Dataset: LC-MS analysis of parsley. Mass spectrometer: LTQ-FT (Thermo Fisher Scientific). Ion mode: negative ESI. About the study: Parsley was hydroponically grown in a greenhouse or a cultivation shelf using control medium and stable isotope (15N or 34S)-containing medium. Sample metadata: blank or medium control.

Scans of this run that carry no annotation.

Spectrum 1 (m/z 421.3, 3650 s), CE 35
[375.2  100; 325.4  66; 357.4  63; 385.1  37; 403.3  17; 404.0  17; 339.4  17; 386.1  15; 367.7  12; 421.0  11; 353.2  8; 411.8  8; 383.3  7; 241.1  6; 263.4  6; 333.1  6; 402.3  6; 412.6  5]

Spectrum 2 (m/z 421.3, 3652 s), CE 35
[375.3  100; 357.4  69; 339.5  38; 403.0  19; 325.1  16; 341.4  14; 386.0  9; 171.3  8; 401.0  8; 349.1  7; 405.9  5; 385.2  5; 378.2  5; 358.2  4; 324.2  4; 329.0  3; 278.9  3; 403.7  3]

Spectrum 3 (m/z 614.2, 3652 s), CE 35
[567.8  100; 591.3  34; 525.7  30; 595.6  30; 546.0  20; 559.7  19; 466.1  18; 557.5  16; 339.6  14; 578.0  14; 594.2  13; 597.0  12; 510.1  11; 498.0  11; 587.0  10; 379.4  8; 518.2  8; 577.4  8]

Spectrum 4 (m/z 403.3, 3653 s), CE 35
[357.2  100; 385.3  66; 339.3  51; 359.2  21; 343.4  19; 289.0  13; 218.9  10; 341.1  9; 386.0  9; 367.2  9; 271.5  9; 307.0  8; 197.2  8; 358.2  8; 225.2  7; 215.7  7; 213.2  7; 329.3  7]

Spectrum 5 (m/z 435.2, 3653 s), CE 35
[416.8  100; 389.3  87; 399.5  74; 417.5  48; 391.2  46; 400.3  46; 353.5  44; 256.9  31; 339.2  28; 371.2  28; 351.4  24; 247.2  23; 165.1  22; 214.9  19; 423.6  19; 398.7  18; 390.0  17; 307.1  17]

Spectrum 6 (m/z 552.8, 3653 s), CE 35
[456.2  100; 221.9  53; 514.3  25; 457.3  21; 203.8  15; 507.4  11; 516.4  9; 506.6  8; 460.3  7; 167.0  6; 515.4  6; 534.2  6; 543.5  6; 219.8  6; 531.1  5; 389.0  5; 452.2  5; 213.0  5]

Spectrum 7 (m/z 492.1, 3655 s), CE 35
[456.3  100; 454.3  47; 445.4  27; 455.3  24; 446.3  6; 407.2  6; 332.3  3]

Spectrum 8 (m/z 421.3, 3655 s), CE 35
[357.3  100; 375.2  57; 386.3  35; 402.9  35; 384.9  14; 325.1  14; 341.5  13; 353.2  11; 362.2  11; 339.4  10; 360.9  8; 358.2  7; 336.9  6; 306.8  5; 376.9  5; 323.4  5; 296.2  4; 129.1  4]

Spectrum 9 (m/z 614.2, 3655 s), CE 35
[568.1  100; 518.0  72; 577.8  49; 343.1  42; 590.2  41; 595.5  37; 596.5  30; 370.3  26; 315.1  25; 297.5  22; 527.2  21; 431.4  21; 516.5  20; 612.1  17; 571.0  16; 326.2  14; 460.9  13; 546.1  12]

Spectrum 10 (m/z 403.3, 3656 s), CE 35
[357.1  100; 339.2  67; 385.4  56; 367.0  13; 306.9  12; 359.1  12; 308.0  8; 359.8  6; 341.5  6; 315.1  5; 263.3  5; 366.1  5; 310.9  4; 254.7  4; 357.9  4; 309.2  4; 238.2  3; 259.2  3]

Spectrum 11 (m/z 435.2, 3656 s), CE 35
[416.9  100; 389.3  86; 418.1  67; 400.2  56; 305.1  51; 371.2  45; 390.8  44; 335.0  32; 399.2  31; 186.7  21; 353.5  18; 398.0  18; 369.0  16; 368.2  15; 357.5  14; 289.1  14; 277.2  13; 377.4  13]

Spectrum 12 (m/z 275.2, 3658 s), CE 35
[257.3  100]

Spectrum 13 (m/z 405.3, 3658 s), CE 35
[359.3  100; 341.4  13; 362.3  7; 370.2  6; 387.2  4; 308.9  3]

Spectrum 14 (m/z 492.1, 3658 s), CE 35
[456.3  100; 454.2  48; 445.3  39; 455.2  17; 446.2  9; 407.1  4; 396.0  3; 483.4  3; 293.2  2; 475.3  2]

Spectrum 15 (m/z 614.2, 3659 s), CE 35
[595.9  100; 538.3  58; 546.1  57; 517.9  55; 568.9  36; 596.8  33; 550.4  31; 457.4  26; 593.2  26; 510.9  23; 604.9  21; 578.2  20; 585.7  18; 567.6  15; 579.0  14; 323.5  14; 541.0  12; 304.8  12]

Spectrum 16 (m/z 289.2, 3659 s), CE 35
[271.2  100; 273.2  2; 245.8  2]

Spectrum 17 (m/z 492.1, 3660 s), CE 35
[456.2  100; 454.3  49; 445.5  25; 455.3  22; 446.5  12; 473.4  7; 482.5  4; 469.0  3; 429.4  2]

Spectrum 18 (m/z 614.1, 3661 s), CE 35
[595.8  100; 570.1  47; 578.2  27; 611.4  21; 605.0  18; 561.0  17; 604.3  17; 385.9  14; 550.0  12; 514.5  11; 229.2  11; 567.5  11; 522.2  11; 576.2  10; 593.7  10; 507.3  9; 542.1  9; 596.6  7]

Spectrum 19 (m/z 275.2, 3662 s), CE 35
[257.2  100]

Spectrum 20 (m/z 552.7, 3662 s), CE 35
[456.3  100; 221.9  92; 516.1  38; 469.0  28; 506.3  23; 457.3  21; 514.4  16; 544.0  16; 508.3  15; 509.4  14; 496.4  10; 538.0  10; 534.8  9; 203.9  8; 407.7  7; 436.1  7; 222.8  6; 465.4  5]

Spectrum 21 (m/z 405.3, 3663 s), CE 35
[359.2  100; 341.4  43; 387.1  23; 360.7  7; 369.3  6; 310.5  5; 396.9  4; 309.0  4; 247.4  2]

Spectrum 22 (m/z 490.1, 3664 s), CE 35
[454.2  100; 471.9  4; 443.3  2; 444.1  2]

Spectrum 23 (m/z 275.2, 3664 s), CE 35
[257.3  100; 259.3  4]

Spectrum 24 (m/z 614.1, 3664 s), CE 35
[596.1  100; 579.5  80; 545.8  79; 591.0  77; 597.1  69; 578.0  46; 586.6  41; 593.5  39; 592.2  36; 569.8  32; 238.5  31; 517.8  30; 568.7  27; 199.0  27; 594.1  27; 469.6  25; 485.3  23; 604.7  21]

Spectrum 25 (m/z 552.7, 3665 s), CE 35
[221.8  100; 456.2  53; 457.3  39; 535.1  33; 514.1  26; 516.4  24; 223.1  24; 509.3  23; 506.1  22; 506.9  19; 480.4  16; 454.2  10; 204.1  9; 525.4  7; 468.0  6; 364.5  6; 406.9  6; 301.3  5]

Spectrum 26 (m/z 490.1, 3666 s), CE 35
[454.3  100; 471.5  3; 444.3  3; 452.2  2; 447.2  2; 394.1  2]

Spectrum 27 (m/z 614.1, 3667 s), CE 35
[568.1  100; 569.6  27; 596.7  25; 551.1  23; 577.2  17; 529.9  15; 554.2  14; 517.1  13; 518.3  10; 443.2  7; 389.1  7; 514.2  6; 558.8  5; 539.9  4]

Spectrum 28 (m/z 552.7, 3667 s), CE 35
[456.4  100; 221.9  71; 508.9  23; 515.9  21; 516.5  18; 507.3  17; 466.9  16; 534.4  14; 514.1  11; 506.3  11; 480.4  9; 203.8  9; 220.0  8; 526.9  7; 346.1  7; 533.2  7; 525.0  6; 454.4  6]

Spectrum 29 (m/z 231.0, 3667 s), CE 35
[185.0  100; 213.2  67; 191.0  35; 171.1  32; 186.9  14; 210.8  13; 214.9  10; 213.9  9; 151.0  9; 147.0  4]

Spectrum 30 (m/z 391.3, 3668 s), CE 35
[345.1  100; 373.3  27; 356.2  23; 382.1  14; 355.2  14; 343.9  9; 333.3  9; 347.2  8; 327.5  6; 346.0  6; 328.6  4; 285.4  4; 359.1  4; 188.8  3; 169.1  3; 263.1  3; 265.1  3; 193.1  3]

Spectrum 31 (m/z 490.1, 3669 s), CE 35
[454.2  100; 452.2  5; 444.2  3; 443.3  2]

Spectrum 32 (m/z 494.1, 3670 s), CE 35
[456.5  100; 458.3  79; 455.9  41; 447.4  40; 457.4  29; 475.5  13; 448.4  13; 476.6  9; 459.3  8; 277.1  7; 421.9  7; 439.7  6; 485.5  6; 234.2  6; 384.6  4; 473.8  4; 468.7  3; 467.3  3]

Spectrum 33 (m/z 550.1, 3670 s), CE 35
[454.3  100; 514.2  67; 219.9  42; 504.3  28; 532.7  23; 201.9  13; 531.8  10; 503.2  9; 506.3  9; 550.0  8; 453.1  8; 511.9  5; 487.7  4; 482.1  4; 476.6  3; 402.1  3; 449.9  3; 505.6  2]

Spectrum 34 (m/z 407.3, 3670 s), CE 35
[311.0  100; 389.2  53; 361.2  32; 293.0  23; 343.4  18; 371.4  9; 372.2  6; 311.9  6; 370.0  5; 329.5  4; 390.0  2]

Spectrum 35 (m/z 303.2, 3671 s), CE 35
[285.2  100; 287.2  3; 257.0  2]

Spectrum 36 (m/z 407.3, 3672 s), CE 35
[310.9  100; 389.1  43; 361.2  29; 343.3  17; 292.9  14; 312.0  9; 338.9  5; 390.0  4; 372.1  3; 370.9  3; 237.0  2]

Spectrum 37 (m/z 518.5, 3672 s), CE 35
[482.3  100; 472.1  42; 500.0  23; 447.4  15; 422.2  12; 391.1  11; 501.1  8; 423.4  8; 405.1  8; 455.5  7; 490.3  7; 446.3  6; 474.0  5; 438.8  5; 456.7  5; 257.6  5; 450.1  3; 376.2  3]

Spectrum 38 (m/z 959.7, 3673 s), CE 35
[952.5  100; 628.9  33; 916.1  21; 851.0  20; 895.0  12; 775.1  12; 896.3  11; 892.2  11; 936.9  10; 947.8  7; 942.3  7]

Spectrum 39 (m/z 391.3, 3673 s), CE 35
[345.1  100; 327.5  30; 373.5  17; 356.2  16; 372.8  14; 303.9  7; 313.4  7; 355.2  7; 348.0  6; 318.0  6; 346.6  6; 333.2  5; 326.1  4; 343.3  3; 183.0  3; 319.4  3; 289.1  3; 275.1  3]

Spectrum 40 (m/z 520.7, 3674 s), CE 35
[474.3  100; 484.1  74; 485.3  26; 366.1  16; 482.1  15; 424.1  12; 501.2  9; 402.3  9; 456.9  9; 499.6  7; 503.0  7; 182.1  6; 502.1  5; 231.8  5; 418.3  5; 458.4  4; 393.3  4; 475.2  4]

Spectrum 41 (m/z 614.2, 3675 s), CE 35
[568.1  100; 605.8  33; 440.4  31; 549.3  23; 386.9  23; 506.4  21; 595.4  21; 570.3  19; 554.4  18; 609.4  15; 571.1  15; 556.2  13; 303.2  11; 563.3  11; 323.3  10; 507.6  8; 596.0  8; 544.7  7]

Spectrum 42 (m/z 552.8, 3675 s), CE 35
[456.4  100; 221.9  44; 203.9  26; 534.3  24; 516.0  23; 516.8  21; 484.2  21; 514.2  17; 457.3  14; 220.9  12; 253.1  10; 220.0  10; 537.4  10; 222.5  9; 535.2  8; 356.9  7; 524.3  7; 315.9  6]

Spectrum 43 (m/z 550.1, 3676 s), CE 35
[454.3  100; 514.3  31; 219.9  26; 531.8  14; 504.0  8; 511.7  4; 506.7  4; 202.0  4; 491.5  4; 532.9  4; 495.1  4; 463.3  3; 478.2  2; 429.3  2; 407.0  2; 437.4  2; 402.9  2]

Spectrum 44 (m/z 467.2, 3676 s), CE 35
[449.3  100; 321.1  60; 420.8  57; 421.7  41; 409.2  36; 422.9  17; 403.9  14; 450.0  14; 166.8  14; 393.1  12; 378.9  10; 329.2  9; 395.4  9; 300.3  9; 389.2  8; 429.5  8; 233.0  7; 274.1  6]

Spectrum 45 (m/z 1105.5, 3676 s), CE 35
[1086.1  100; 1087.8  55; 1085.0  34; 910.1  23; 911.1  18; 933.0  12; 1094.9  11]

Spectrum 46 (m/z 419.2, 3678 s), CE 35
[373.2  100; 355.3  70; 401.0  32; 383.4  10; 291.4  8; 169.1  6; 154.9  6; 234.3  4; 381.5  4; 377.3  3; 403.9  3; 376.2  3; 288.5  3; 409.9  3; 273.0  2; 350.9  2; 290.2  2; 279.3  2]

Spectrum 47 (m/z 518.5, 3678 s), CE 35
[482.2  100; 500.1  22; 474.9  19; 483.5  14; 499.3  11; 455.3  11; 430.2  11; 472.2  11; 443.0  10; 501.0  8; 518.6  7; 412.3  7; 446.9  7; 400.1  6; 478.1  5; 422.1  5; 462.5  4; 477.3  4]

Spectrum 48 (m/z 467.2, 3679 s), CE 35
[449.2  100; 450.0  56; 407.1  40; 421.0  40; 432.0  35; 423.1  31; 467.4  28; 431.1  27; 383.2  24; 371.0  23; 408.9  22; 429.3  21; 450.6  20; 422.0  20; 392.0  18; 399.0  17; 270.2  15; 256.9  15]

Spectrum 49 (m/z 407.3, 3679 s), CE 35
[310.9  100; 389.1  45; 361.2  34; 343.3  24; 312.0  16; 292.9  12; 296.8  10; 370.0  8; 372.2  8; 294.2  7; 363.1  4; 390.0  4; 348.0  3; 371.1  3; 260.9  3; 340.9  2; 329.3  2]

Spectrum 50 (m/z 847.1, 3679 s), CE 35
[800.3  100; 814.7  55; 829.1  50; 826.0  42; 765.3  38; 818.7  33; 384.5  31; 750.2  27; 804.7  26; 811.7  23; 780.0  19; 816.5  17; 716.5  17; 700.7  14; 803.0  11]

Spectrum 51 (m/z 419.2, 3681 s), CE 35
[373.1  100; 355.2  39; 401.1  17; 383.4  16; 354.2  11; 384.1  10; 396.5  7; 402.0  6; 375.3  6; 403.2  5; 306.4  5; 273.3  4; 418.9  4; 373.8  3; 409.9  3; 317.1  3; 330.7  2; 392.9  2]

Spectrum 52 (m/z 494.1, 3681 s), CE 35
[456.2  100; 458.3  85; 457.2  43; 475.9  37; 455.4  35; 447.9  18; 398.2  11; 485.3  8; 493.9  7; 437.1  6; 450.0  6; 364.1  4; 397.5  3; 476.8  3; 219.8  3; 472.0  3; 236.2  3; 451.0  2]

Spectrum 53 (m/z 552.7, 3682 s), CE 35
[456.2  100; 222.0  76; 203.8  37; 457.3  22; 516.0  21; 534.8  20; 506.2  20; 220.9  16; 507.3  16; 294.8  13; 455.5  10; 324.2  9; 517.4  8; 454.0  7; 485.3  7; 460.9  6; 220.1  6; 514.1  5]

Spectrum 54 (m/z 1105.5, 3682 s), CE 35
[1086.5  100; 1100.2  26; 1077.1  15; 976.5  14; 1001.0  14]

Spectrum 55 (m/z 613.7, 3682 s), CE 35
[595.5  100; 604.4  97; 568.0  96; 605.7  74; 594.8  69; 515.5  68; 545.5  38; 596.2  35; 578.0  32; 569.2  32; 581.8  30; 272.5  26; 577.2  26; 495.0  25; 517.4  25; 497.7  23; 554.3  22; 544.3  22]

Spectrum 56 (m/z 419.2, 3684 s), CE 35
[373.2  100; 355.4  40; 401.2  11; 384.4  5; 239.4  4; 375.4  4; 383.4  3; 402.2  3; 337.3  3; 390.0  3; 253.0  3; 348.3  3; 327.9  3; 164.8  2; 359.4  2; 391.5  2]

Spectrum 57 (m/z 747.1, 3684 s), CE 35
[728.9  100; 701.1  54; 747.2  46; 431.2  15; 639.9  12; 703.2  8; 627.6  7; 654.6  7; 580.9  6; 719.6  5]

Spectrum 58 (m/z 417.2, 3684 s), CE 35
[353.3  100; 371.2  56; 399.3  21; 373.3  21; 417.3  10; 311.1  8; 335.4  8; 261.3  8; 378.6  8; 205.3  7; 357.7  6; 399.9  5; 223.2  5; 381.3  5; 209.2  5; 283.3  4; 273.0  4; 289.0  4]

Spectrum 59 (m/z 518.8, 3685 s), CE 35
[482.1  100; 456.3  46; 483.0  36; 473.4  36; 500.7  20; 519.0  19; 446.5  19; 455.3  17; 472.2  15; 423.1  15; 443.3  13; 260.9  11; 501.6  11; 496.5  9; 498.3  9; 450.9  9; 442.6  9; 393.6  7]

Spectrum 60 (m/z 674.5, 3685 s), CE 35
[656.0  100; 628.1  77; 460.0  71; 228.1  45; 556.9  40; 645.8  20; 607.1  19; 621.1  16; 560.4  12; 648.3  12; 590.8  11; 616.6  10; 590.0  7; 638.0  6; 647.2  6; 600.9  6; 446.2  6; 284.0  5]

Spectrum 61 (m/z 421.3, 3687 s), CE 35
[375.2  100; 357.4  70; 386.2  28; 385.3  16; 325.2  13; 384.3  10; 402.9  9; 390.7  9; 403.9  7; 306.2  6; 361.0  6; 339.6  6; 383.7  5; 303.2  5; 159.0  5; 319.2  5; 394.0  4; 265.0  4]

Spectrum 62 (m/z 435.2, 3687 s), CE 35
[400.2  100; 417.2  96; 389.2  83; 418.5  41; 391.3  32; 398.2  28; 415.3  26; 371.3  25; 339.1  25; 337.5  20; 363.8  15; 414.6  15; 321.7  14; 399.2  13; 311.2  13; 314.2  13; 373.3  12; 202.8  12]

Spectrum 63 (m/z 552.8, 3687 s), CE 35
[221.9  100; 456.2  69; 516.1  22; 506.4  22; 203.8  18; 514.9  15; 535.0  13; 177.9  9; 488.3  9; 509.0  9; 462.6  8; 219.9  8; 428.3  7; 472.4  7; 457.4  7; 397.3  7; 507.6  6; 454.2  6]

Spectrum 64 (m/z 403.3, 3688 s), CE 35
[357.2  100; 339.2  85; 385.3  31; 359.2  17; 367.2  17; 365.8  14; 311.1  12; 386.3  11; 275.2  10; 259.1  8; 382.8  7; 288.9  7; 260.9  4; 311.9  4; 291.3  4; 315.3  4; 351.7  4; 218.9  4]

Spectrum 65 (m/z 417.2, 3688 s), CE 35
[371.1  100; 353.3  60; 399.3  35; 373.3  29; 379.1  20; 408.0  15; 381.1  14; 400.1  12; 189.1  11; 412.7  11; 374.0  11; 160.7  10; 323.3  9; 411.3  8; 335.4  8; 303.6  7; 309.2  7; 354.1  6]

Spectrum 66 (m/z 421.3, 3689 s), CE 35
[374.8  100; 357.1  94; 386.2  66; 377.9  59; 377.1  45; 375.8  39; 357.8  38; 385.3  27; 325.2  25; 403.4  22; 407.3  22; 339.3  18; 352.8  16; 297.8  15; 412.0  11; 234.2  11; 324.4  10; 349.0  9]

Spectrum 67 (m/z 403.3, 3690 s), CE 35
[357.2  100; 385.4  39; 339.3  34; 384.7  14; 367.4  14; 358.9  12; 365.4  10; 341.0  10; 386.0  9; 219.2  9; 317.2  7; 153.1  6; 289.2  6; 255.1  6; 373.3  5; 306.9  5; 371.3  5; 303.2  5]

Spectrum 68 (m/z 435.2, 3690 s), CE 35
[389.3  100; 417.3  42; 353.3  31; 391.0  22; 277.3  20; 398.9  20; 371.3  20; 355.4  19; 338.9  18; 400.2  15; 174.8  12; 387.3  8; 397.3  8; 391.8  8; 350.2  8; 370.5  7; 301.4  6; 407.1  6]

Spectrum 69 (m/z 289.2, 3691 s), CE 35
[271.3  100; 273.1  3; 245.1  2]

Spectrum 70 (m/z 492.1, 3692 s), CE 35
[456.3  100; 454.2  42; 445.4  19; 455.2  17; 446.3  7; 474.2  5; 447.3  2; 431.7  2; 407.0  2]

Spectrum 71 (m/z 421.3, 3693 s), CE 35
[375.3  100; 357.3  61; 325.4  54; 386.1  41; 281.3  18; 341.7  13; 374.3  13; 384.4  13; 373.2  10; 402.8  8; 406.1  8; 353.4  7; 382.9  7; 350.1  6; 401.7  6; 173.2  5; 310.4  5; 403.5  5]

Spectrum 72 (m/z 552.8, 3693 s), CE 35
[456.3  100; 221.9  80; 516.2  52; 514.3  35; 516.9  23; 351.2  22; 457.3  19; 203.9  17; 534.1  17; 507.3  15; 204.8  13; 202.0  13; 515.3  10; 535.0  10; 506.3  9; 485.5  8; 336.1  7; 505.6  6]

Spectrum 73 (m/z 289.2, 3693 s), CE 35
[271.2  100; 273.2  2]

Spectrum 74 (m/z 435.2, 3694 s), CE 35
[417.2  100; 397.5  81; 389.4  78; 388.7  72; 353.4  61; 400.3  58; 391.2  49; 339.1  42; 399.2  31; 381.3  29; 393.1  18; 159.0  16; 335.3  15; 417.8  12; 167.2  10; 291.7  10; 426.1  10; 177.2  9]
